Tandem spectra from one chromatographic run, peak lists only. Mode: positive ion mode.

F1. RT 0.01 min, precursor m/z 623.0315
125.991 <5%>
269.936 <4%>
289.946 <5%>
331.953 <9%>
351.961 <6%>
371.969 <4%>
373.966 <4%>
391.979 <5%>
393.966 <16%>
395.965 <4%>
411.981 <4%>
413.974 <10%>
415.974 <10%>
455.989 <12%>
457.985 <6%>
475.993 <17%>
477.990 <31%>
478.979 <4%>
495.999 <3%>
540.006 <71%>
541.009 <7%>
558.015 <20%>
623.031 <100%>

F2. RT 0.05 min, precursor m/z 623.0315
204.972 <3%>
289.943 <4%>
331.955 <6%>
333.950 <3%>
351.962 <6%>
393.971 <15%>
395.964 <3%>
413.971 <13%>
415.971 <7%>
416.948 <5%>
455.987 <18%>
475.995 <15%>
477.987 <25%>
478.994 <4%>
540.007 <77%>
541.011 <10%>
558.013 <21%>
623.031 <100%>

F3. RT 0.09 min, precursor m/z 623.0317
204.975 <6%>
274.930 <5%>
287.949 <5%>
291.940 <5%>
331.954 <7%>
351.962 <6%>
393.972 <19%>
413.974 <11%>
415.973 <15%>
455.989 <11%>
457.977 <6%>
475.994 <18%>
477.991 <32%>
540.006 <80%>
541.008 <14%>
558.015 <23%>
623.031 <100%>

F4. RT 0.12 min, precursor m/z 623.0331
125.990 <4%>
287.949 <4%>
289.940 <7%>
331.949 <6%>
333.948 <4%>
351.960 <6%>
353.957 <4%>
373.963 <4%>
393.971 <17%>
395.966 <3%>
413.975 <9%>
415.971 <9%>
455.990 <13%>
475.994 <21%>
477.992 <37%>
540.005 <74%>
541.013 <5%>
558.017 <32%>
559.024 <4%>
623.032 <100%>

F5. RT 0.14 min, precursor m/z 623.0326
274.931 <6%>
331.954 <7%>
351.958 <4%>
352.942 <4%>
393.971 <16%>
395.965 <6%>
413.977 <11%>
415.971 <5%>
455.988 <17%>
457.976 <6%>
475.996 <27%>
477.990 <30%>
478.989 <6%>
540.006 <80%>
541.013 <8%>
558.017 <24%>
623.033 <100%>

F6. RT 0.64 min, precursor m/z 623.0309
289.941 <6%>
311.946 <4%>
331.953 <8%>
333.953 <4%>
351.960 <4%>
353.952 <6%>
370.953 <4%>
373.959 <4%>
393.969 <15%>
394.967 <5%>
395.976 <4%>
411.976 <3%>
413.979 <11%>
415.970 <17%>
455.986 <22%>
457.989 <5%>
475.995 <22%>
477.987 <37%>
520.001 <4%>
540.006 <78%>
541.014 <9%>
558.016 <27%>
602.017 <4%>
623.031 <100%>

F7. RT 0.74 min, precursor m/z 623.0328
269.937 <5%>
274.931 <4%>
289.940 <4%>
291.939 <4%>
331.954 <8%>
351.958 <5%>
371.964 <7%>
393.970 <12%>
395.959 <4%>
413.980 <9%>
415.969 <10%>
455.989 <11%>
475.997 <19%>
477.988 <27%>
540.006 <78%>
541.011 <6%>
558.016 <29%>
559.022 <5%>
623.033 <100%>

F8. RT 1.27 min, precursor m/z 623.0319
125.993 <4%>
289.941 <4%>
290.927 <6%>
291.939 <7%>
329.960 <6%>
331.952 <10%>
351.960 <5%>
352.950 <4%>
373.967 <4%>
391.979 <5%>
393.969 <21%>
413.978 <10%>
415.971 <14%>
455.986 <12%>
457.983 <4%>
475.996 <17%>
477.990 <34%>
478.989 <6%>
540.006 <78%>
541.013 <10%>
558.017 <32%>
559.021 <4%>
623.033 <100%>

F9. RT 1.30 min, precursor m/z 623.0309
125.994 <4%>
248.981 <5%>
289.941 <5%>
290.929 <3%>
291.940 <4%>
311.945 <4%>
331.951 <8%>
349.972 <3%>
351.955 <4%>
352.954 <3%>
353.956 <5%>
373.967 <6%>
393.971 <20%>
395.965 <4%>
411.980 <4%>
413.977 <12%>
415.970 <11%>
455.987 <14%>
457.979 <5%>
475.994 <19%>
477.991 <31%>
478.988 <6%>
540.006 <74%>
541.002 <8%>
558.016 <18%>
559.021 <3%>
623.032 <100%>

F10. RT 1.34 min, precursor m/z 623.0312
243.943 <4%>
245.935 <4%>
247.929 <4%>
291.939 <4%>
311.947 <6%>
331.953 <7%>
351.956 <8%>
353.952 <4%>
373.967 <5%>
393.968 <12%>
413.978 <15%>
415.973 <8%>
455.986 <12%>
475.990 <20%>
476.995 <4%>
477.988 <29%>
540.006 <90%>
541.005 <9%>
558.012 <31%>
559.024 <5%>
623.032 <100%>

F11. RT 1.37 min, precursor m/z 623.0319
268.991 <5%>
269.934 <4%>
274.933 <4%>
331.957 <5%>
393.968 <18%>
413.975 <9%>
415.969 <7%>
455.986 <19%>
457.981 <5%>
475.994 <18%>
477.994 <29%>
540.005 <100%>
541.011 <14%>
558.014 <27%>
623.032 <93%>

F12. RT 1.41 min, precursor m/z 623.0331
269.939 <5%>
289.943 <6%>
292.919 <4%>
331.953 <7%>
351.960 <6%>
353.960 <4%>
391.971 <5%>
393.969 <14%>
413.977 <7%>
415.970 <12%>
455.988 <17%>
457.982 <5%>
475.994 <22%>
477.989 <32%>
478.987 <4%>
540.004 <79%>
541.011 <10%>
558.019 <25%>
623.032 <100%>

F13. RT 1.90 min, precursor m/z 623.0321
125.991 <4%>
287.946 <4%>
289.943 <10%>
291.937 <4%>
331.956 <7%>
333.951 <4%>
349.963 <4%>
351.960 <8%>
373.962 <4%>
393.974 <18%>
411.980 <3%>
413.981 <10%>
415.970 <9%>
455.988 <14%>
457.982 <8%>
475.993 <15%>
477.990 <28%>
478.992 <4%>
540.005 <83%>
541.007 <11%>
558.016 <26%>
623.033 <100%>

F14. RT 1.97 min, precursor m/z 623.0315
125.995 <5%>
287.945 <5%>
291.936 <4%>
331.954 <11%>
333.951 <5%>
351.961 <7%>
393.970 <29%>
413.980 <11%>
415.975 <13%>
455.984 <19%>
457.993 <6%>
475.992 <29%>
477.993 <36%>
540.007 <98%>
541.006 <13%>
542.017 <4%>
558.015 <32%>
559.020 <4%>
623.031 <100%>

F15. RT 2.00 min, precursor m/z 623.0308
269.936 <6%>
274.932 <5%>
289.945 <5%>
331.954 <9%>
333.950 <4%>
351.957 <8%>
393.975 <14%>
413.976 <13%>
415.971 <11%>
455.987 <13%>
457.977 <4%>
475.991 <18%>
477.988 <29%>
478.992 <4%>
538.016 <4%>
540.007 <80%>
541.007 <7%>
558.018 <31%>
623.030 <100%>

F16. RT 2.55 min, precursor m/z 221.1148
91.053 <19%>
92.059 <3%>
115.053 <4%>
119.048 <52%>
121.101 <5%>
132.083 <4%>
134.953 <6%>
147.044 <100%>
148.048 <6%>
149.054 <3%>
149.095 <6%>
157.016 <4%>
160.076 <8%>
161.091 <3%>
171.090 <4%>
175.094 <3%>
176.067 <3%>
221.113 <3%>

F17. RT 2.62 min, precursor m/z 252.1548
130.066 <37%>
142.062 <29%>
143.066 <29%>
144.078 <35%>
157.076 <39%>
159.088 <46%>
165.091 <29%>
169.075 <40%>
170.085 <53%>
171.092 <100%>
184.104 <28%>
188.141 <27%>
198.127 <41%>
224.118 <71%>
226.147 <47%>

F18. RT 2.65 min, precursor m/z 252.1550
91.054 <33%>
93.069 <31%>
121.065 <71%>
123.080 <29%>
130.065 <51%>
131.085 <90%>
137.058 <30%>
137.106 <89%>
144.077 <29%>
149.060 <34%>
159.082 <67%>
160.082 <38%>
165.092 <47%>
167.071 <36%>
169.077 <29%>
171.092 <100%>
178.133 <29%>
179.088 <32%>
188.144 <32%>
193.084 <31%>
195.100 <44%>
198.126 <39%>
212.144 <33%>
224.118 <42%>

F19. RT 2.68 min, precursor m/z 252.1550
68.998 <41%>
91.054 <62%>
93.070 <45%>
107.084 <35%>
111.042 <30%>
119.084 <30%>
121.064 <63%>
121.102 <41%>
123.044 <34%>
123.115 <32%>
130.065 <30%>
131.083 <46%>
135.045 <49%>
135.080 <42%>
144.080 <55%>
145.099 <61%>
147.081 <59%>
149.058 <49%>
149.096 <78%>
157.080 <40%>
159.080 <100%>
163.075 <69%>
163.111 <38%>
169.073 <30%>
171.091 <75%>
173.095 <50%>
175.084 <51%>
187.078 <31%>
191.106 <95%>
198.126 <51%>
224.116 <45%>
245.104 <35%>

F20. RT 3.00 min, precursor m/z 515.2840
109.100 <6%>
146.023 <3%>
155.033 <14%>
158.083 <5%>
165.055 <3%>
171.092 <9%>
173.044 <3%>
175.075 <4%>
177.090 <16%>
193.085 <7%>
203.070 <9%>
207.100 <10%>
212.143 <5%>
219.140 <4%>
221.081 <37%>
222.083 <5%>
227.154 <91%>
228.157 <14%>
235.097 <4%>
241.133 <4%>
243.149 <52%>
244.152 <9%>
245.117 <10%>
263.128 <100%>
264.131 <17%>
281.138 <30%>
282.142 <4%>
303.121 <19%>
354.196 <7%>
395.213 <10%>
397.238 <15%>
398.244 <5%>
412.236 <11%>
469.296 <83%>
470.299 <28%>
471.303 <5%>

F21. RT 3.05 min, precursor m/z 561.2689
121.062 <4%>
133.065 <6%>
145.101 <5%>
146.023 <13%>
147.079 <10%>
149.096 <24%>
163.110 <15%>
175.076 <14%>
175.111 <4%>
177.017 <7%>
177.065 <15%>
177.092 <7%>
191.107 <17%>
193.087 <11%>
199.112 <4%>
207.138 <9%>
211.096 <5%>
217.123 <10%>
221.083 <4%>
235.132 <14%>
253.142 <13%>
263.126 <11%>
275.127 <19%>
276.129 <5%>
281.141 <4%>
285.132 <4%>
303.121 <51%>
304.125 <15%>
305.136 <100%>
306.138 <63%>
307.079 <6%>
307.143 <17%>
309.134 <5%>
309.168 <6%>
311.104 <18%>
311.145 <9%>

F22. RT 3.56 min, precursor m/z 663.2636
145.064 <1%>
162.091 <4%>
172.075 <6%>
173.083 <2%>
176.106 <3%>
204.101 <100%>
205.102 <14%>
206.097 <1%>
211.084 <3%>
212.142 <2%>
223.096 <5%>
227.154 <2%>
233.080 <6%>
238.071 <2%>
239.128 <1%>
241.095 <5%>
243.108 <2%>
243.149 <1%>
251.092 <5%>
259.143 <1%>
261.109 <2%>
311.099 <4%>
313.115 <1%>
325.115 <2%>
341.109 <1%>
342.117 <1%>
343.127 <26%>
344.130 <5%>
345.133 <2%>
477.734 <1%>
478.234 <1%>

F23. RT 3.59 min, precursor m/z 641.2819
161.102 <10%>
177.091 <21%>
187.088 <13%>
197.077 <10%>
204.102 <79%>
205.085 <38%>
212.142 <14%>
221.083 <14%>
223.095 <19%>
227.154 <20%>
233.082 <42%>
239.129 <25%>
243.148 <18%>
251.092 <48%>
252.091 <15%>
259.143 <11%>
261.108 <33%>
262.112 <14%>
263.128 <11%>
267.121 <12%>
277.109 <10%>
285.112 <18%>
301.109 <11%>
303.121 <30%>
323.148 <23%>
331.119 <19%>
331.152 <100%>
332.156 <14%>
335.149 <14%>
337.165 <11%>
343.168 <11%>
361.128 <26%>
475.225 <10%>
477.235 <12%>
493.231 <13%>
584.194 <11%>

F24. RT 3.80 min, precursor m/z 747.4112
171.091 <22%>
177.091 <23%>
187.086 <12%>
203.070 <23%>
205.085 <10%>
212.143 <64%>
213.146 <15%>
225.139 <16%>
227.153 <10%>
229.170 <14%>
243.149 <97%>
244.152 <16%>
245.117 <77%>
246.120 <15%>
259.144 <43%>
263.128 <23%>
265.071 <12%>
365.205 <28%>
365.706 <15%>
371.113 <21%>
372.117 <12%>
373.119 <9%>
374.210 <30%>
374.712 <15%>
375.215 <10%>
378.134 <100%>
379.138 <24%>
467.281 <11%>
469.249 <16%>
485.291 <70%>
486.295 <26%>
487.260 <24%>
488.261 <10%>
505.270 <16%>
521.264 <36%>
522.266 <14%>

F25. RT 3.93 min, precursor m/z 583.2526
144.082 <2%>
145.065 <3%>
158.095 <2%>
162.091 <6%>
171.090 <2%>
172.075 <8%>
173.082 <2%>
176.107 <5%>
177.090 <2%>
186.091 <3%>
203.070 <2%>
204.102 <100%>
205.105 <9%>
212.143 <4%>
227.154 <17%>
228.158 <2%>
233.081 <30%>
234.085 <4%>
243.150 <4%>
245.117 <3%>
251.091 <24%>
252.096 <4%>
269.167 <2%>
273.073 <5%>
273.186 <2%>
285.112 <2%>
303.120 <24%>
304.125 <4%>
305.130 <2%>
319.116 <2%>
331.117 <3%>
335.186 <3%>
397.238 <1%>
435.230 <4%>
436.231 <2%>
581.232 <2%>

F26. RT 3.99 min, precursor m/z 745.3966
171.091 <25%>
177.092 <7%>
186.091 <5%>
203.071 <7%>
205.086 <4%>
225.139 <11%>
227.154 <17%>
233.081 <7%>
238.086 <6%>
241.134 <21%>
242.138 <4%>
243.149 <74%>
244.152 <11%>
245.117 <12%>
251.092 <16%>
264.162 <6%>
291.151 <10%>
366.196 <6%>
411.219 <36%>
412.224 <10%>
465.266 <13%>
466.266 <5%>
467.235 <7%>
468.239 <4%>
483.276 <35%>
484.280 <12%>
485.245 <9%>
503.254 <11%>
521.265 <5%>
616.317 <4%>
673.339 <25%>
674.343 <14%>
675.336 <6%>
727.388 <10%>
728.385 <7%>
745.397 <100%>

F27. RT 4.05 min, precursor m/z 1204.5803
134.096 <2%>
162.090 <2%>
169.134 <3%>
190.085 <3%>
197.127 <9%>
204.103 <2%>
247.180 <2%>
251.091 <3%>
275.176 <6%>
276.182 <1%>
325.156 <18%>
326.161 <2%>
332.199 <4%>
360.193 <28%>
361.195 <5%>
372.228 <4%>
438.238 <5%>
439.243 <1%>
443.305 <3%>
454.185 <4%>
469.197 <2%>
471.297 <17%>
472.299 <5%>
521.277 <17%>
522.276 <4%>
569.216 <10%>
569.314 <5%>
570.218 <5%>
571.222 <1%>
585.361 <3%>
586.367 <1%>
606.365 <11%>
607.369 <4%>
634.360 <100%>
635.364 <40%>
636.367 <8%>

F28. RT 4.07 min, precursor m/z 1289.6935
227.155 <2%>
251.091 <2%>
325.156 <2%>
360.192 <2%>
435.230 <2%>
471.299 <1%>
521.281 <2%>
522.277 <1%>
634.362 <10%>
635.364 <6%>
636.368 <1%>
653.269 <2%>
653.839 <1%>
654.271 <1%>
655.283 <1%>
656.343 <100%>
657.347 <42%>
658.349 <8%>
659.356 <1%>

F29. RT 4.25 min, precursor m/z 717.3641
171.091 <20%>
201.101 <3%>
207.102 <4%>
210.127 <6%>
225.138 <100%>
226.139 <18%>
227.153 <26%>
228.157 <3%>
233.080 <19%>
241.134 <32%>
242.136 <5%>
243.149 <46%>
244.152 <8%>
251.091 <30%>
252.094 <6%>
395.223 <25%>
396.226 <7%>
401.152 <3%>
421.175 <3%>
433.226 <9%>
434.231 <4%>
449.271 <6%>
450.255 <14%>
451.260 <4%>
465.265 <7%>
466.267 <3%>
467.281 <83%>
468.285 <25%>
469.287 <6%>
475.224 <11%>
476.223 <4%>
493.234 <4%>
647.323 <3%>
701.372 <5%>
702.366 <3%>
717.366 <7%>

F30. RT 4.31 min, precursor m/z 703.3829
161.107 <38%>
191.118 <14%>
210.127 <6%>
212.143 <15%>
222.128 <4%>
225.138 <7%>
227.154 <55%>
228.158 <9%>
233.081 <13%>
239.155 <7%>
251.091 <23%>
388.142 <7%>
389.148 <5%>
401.152 <6%>
401.185 <6%>
419.196 <8%>
436.275 <7%>
442.202 <8%>
457.212 <72%>
458.216 <22%>
459.227 <20%>
460.216 <16%>
475.223 <74%>
476.226 <23%>
477.238 <33%>
478.242 <9%>
651.323 <27%>
652.326 <14%>
657.333 <5%>
668.348 <40%>
669.345 <24%>
670.344 <8%>
685.374 <11%>
686.361 <42%>
687.364 <18%>
703.387 <100%>

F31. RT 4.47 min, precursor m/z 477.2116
69.033 <1%>
107.085 <6%>
135.080 <5%>
139.039 <1%>
144.080 <2%>
147.080 <1%>
149.095 <2%>
165.054 <4%>
169.049 <3%>
175.075 <3%>
177.090 <7%>
178.094 <1%>
183.065 <2%>
191.033 <3%>
197.080 <3%>
203.070 <17%>
203.106 <2%>
204.074 <2%>
205.085 <2%>
207.065 <4%>
209.045 <2%>
212.143 <100%>
213.147 <13%>
217.122 <7%>
218.126 <1%>
221.080 <5%>
227.152 <1%>
229.169 <4%>
233.081 <20%>
234.084 <3%>
245.117 <18%>
246.121 <3%>
251.091 <5%>
263.129 <2%>
381.171 <2%>
409.163 <2%>

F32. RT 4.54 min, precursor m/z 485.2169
135.080 <8%>
149.096 <8%>
161.095 <100%>
162.099 <10%>
177.091 <20%>
179.106 <14%>
187.078 <4%>
189.090 <20%>
190.088 <5%>
191.069 <10%>
203.070 <9%>
204.102 <19%>
205.086 <51%>
206.089 <6%>
207.101 <13%>
216.138 <9%>
218.155 <6%>
221.080 <4%>
223.096 <18%>
224.100 <5%>
225.139 <7%>
227.152 <7%>
229.124 <4%>
233.080 <63%>
234.084 <7%>
241.050 <4%>
245.117 <9%>
247.132 <15%>
249.113 <12%>
251.091 <44%>
263.128 <19%>
271.094 <5%>
287.129 <5%>
291.123 <53%>
292.125 <9%>
299.093 <6%>

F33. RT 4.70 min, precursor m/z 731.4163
158.084 <9%>
159.089 <3%>
171.091 <9%>
198.127 <3%>
203.069 <2%>
210.127 <2%>
211.123 <17%>
212.127 <3%>
225.139 <4%>
226.122 <2%>
227.154 <100%>
228.157 <16%>
233.080 <2%>
241.133 <3%>
243.149 <2%>
245.117 <4%>
251.091 <4%>
252.137 <2%>
269.165 <17%>
270.168 <3%>
389.222 <3%>
397.240 <3%>
415.202 <6%>
433.213 <34%>
434.215 <10%>
435.219 <2%>
447.229 <8%>
448.231 <3%>
469.246 <2%>
487.259 <10%>
488.257 <5%>
505.271 <27%>
506.274 <8%>
657.344 <2%>
729.402 <7%>
731.419 <5%>

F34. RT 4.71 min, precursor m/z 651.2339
191.070 <9%>
204.104 <1%>
205.085 <2%>
233.081 <100%>
234.084 <14%>
235.087 <2%>
245.116 <1%>
251.092 <99%>
252.095 <13%>
253.097 <2%>
371.102 <4%>
381.123 <2%>
382.131 <1%>
386.126 <3%>
398.126 <2%>
400.141 <1%>
401.150 <14%>
402.153 <4%>
413.150 <9%>
414.152 <2%>

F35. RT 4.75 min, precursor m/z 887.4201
177.092 <4%>
204.101 <5%>
227.153 <5%>
233.081 <12%>
245.117 <5%>
251.091 <46%>
252.095 <10%>
253.104 <2%>
257.079 <4%>
263.129 <3%>
273.072 <11%>
285.110 <7%>
287.129 <4%>
341.090 <7%>
342.096 <3%>
369.088 <7%>
386.235 <4%>
401.112 <2%>
405.187 <7%>
409.236 <6%>
411.213 <5%>
411.252 <6%>
412.214 <3%>
412.256 <2%>
453.226 <33%>
454.227 <9%>
455.205 <100%>
455.235 <62%>
456.208 <24%>
456.244 <20%>
457.211 <4%>
459.196 <3%>
477.204 <15%>
478.205 <5%>
485.255 <3%>
503.237 <3%>

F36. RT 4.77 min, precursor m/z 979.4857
185.108 <38%>
197.107 <20%>
225.138 <15%>
227.154 <100%>
228.159 <14%>
233.081 <15%>
245.117 <11%>
251.092 <43%>
377.151 <12%>
409.240 <13%>
421.176 <13%>
435.194 <42%>
436.196 <11%>
447.228 <16%>
459.195 <17%>
469.252 <12%>
475.223 <11%>
477.204 <98%>
478.207 <34%>
487.261 <64%>
488.263 <21%>
491.218 <13%>
493.235 <27%>
505.272 <13%>
683.299 <26%>
697.314 <19%>
717.367 <10%>
737.344 <17%>
755.354 <30%>
756.358 <11%>
907.427 <17%>
909.445 <10%>
921.446 <11%>
961.477 <17%>
962.478 <12%>
979.487 <80%>

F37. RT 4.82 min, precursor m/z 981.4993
185.106 <13%>
201.101 <39%>
207.102 <27%>
227.154 <100%>
228.158 <22%>
233.080 <19%>
241.134 <13%>
243.150 <28%>
245.119 <13%>
251.091 <75%>
261.161 <22%>
285.110 <12%>
392.185 <13%>
397.239 <16%>
411.253 <35%>
429.267 <13%>
437.204 <16%>
455.242 <13%>
469.297 <22%>
470.296 <12%>
475.224 <15%>
487.265 <22%>
487.307 <75%>
488.309 <24%>
493.236 <17%>
505.273 <29%>
511.234 <12%>
519.204 <18%>
551.222 <12%>
563.228 <20%>
565.240 <14%>
737.345 <15%>
755.355 <35%>
756.357 <18%>
979.485 <36%>
981.500 <52%>

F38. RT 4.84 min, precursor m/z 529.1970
107.049 <3%>
107.086 <2%>
121.028 <3%>
149.096 <3%>
161.059 <16%>
174.067 <4%>
175.074 <3%>
177.090 <3%>
188.077 <3%>
189.054 <12%>
189.090 <20%>
190.090 <5%>
203.070 <6%>
204.101 <9%>
205.108 <4%>
219.113 <58%>
220.116 <7%>
223.075 <32%>
224.079 <6%>
227.156 <2%>
233.081 <8%>
235.075 <3%>
245.119 <6%>
250.062 <3%>
251.071 <18%>
252.077 <8%>
255.101 <10%>
268.073 <5%>
283.096 <18%>
284.099 <4%>
296.130 <3%>
311.092 <100%>
311.151 <2%>
312.096 <18%>
313.096 <3%>
459.182 <3%>

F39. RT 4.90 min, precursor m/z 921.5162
227.155 <32%>
228.158 <7%>
233.081 <13%>
251.092 <74%>
252.095 <10%>
273.074 <29%>
274.077 <4%>
285.110 <100%>
286.113 <10%>
410.249 <5%>
413.232 <33%>
414.234 <6%>
427.276 <6%>
535.196 <14%>
551.227 <9%>
636.392 <5%>
642.326 <4%>
654.410 <4%>
657.338 <4%>
659.343 <5%>
660.339 <6%>
675.344 <10%>
676.344 <5%>
677.359 <10%>
678.349 <8%>
693.354 <24%>
694.357 <11%>
695.370 <14%>
696.375 <5%>
868.465 <5%>
869.464 <4%>
886.480 <7%>
887.483 <5%>
904.491 <20%>
905.495 <13%>
921.517 <44%>

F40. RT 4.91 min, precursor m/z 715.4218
158.083 <8%>
171.091 <6%>
198.127 <5%>
203.071 <5%>
210.127 <22%>
225.139 <27%>
226.142 <9%>
227.155 <100%>
228.157 <16%>
233.081 <10%>
236.143 <15%>
245.118 <7%>
251.092 <21%>
252.096 <6%>
253.171 <43%>
254.176 <6%>
311.173 <5%>
417.231 <4%>
418.228 <8%>
419.237 <18%>
420.240 <7%>
445.251 <19%>
446.253 <6%>
469.249 <12%>
472.249 <12%>
487.261 <32%>
488.265 <14%>
489.275 <33%>
490.280 <12%>
679.346 <17%>
680.350 <9%>
696.380 <4%>
697.351 <16%>
698.360 <7%>
713.409 <32%>
715.415 <7%>

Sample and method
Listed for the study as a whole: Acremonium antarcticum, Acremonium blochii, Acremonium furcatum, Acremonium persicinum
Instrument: impact HD
Preparation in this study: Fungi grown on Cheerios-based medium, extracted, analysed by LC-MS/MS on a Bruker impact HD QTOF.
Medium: Cheerios-based medium
Method: LC-MS/MS, Bruker impact HD
Title: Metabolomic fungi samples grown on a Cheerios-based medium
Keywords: Metabolomic, fungi, Microbes, Cheerios
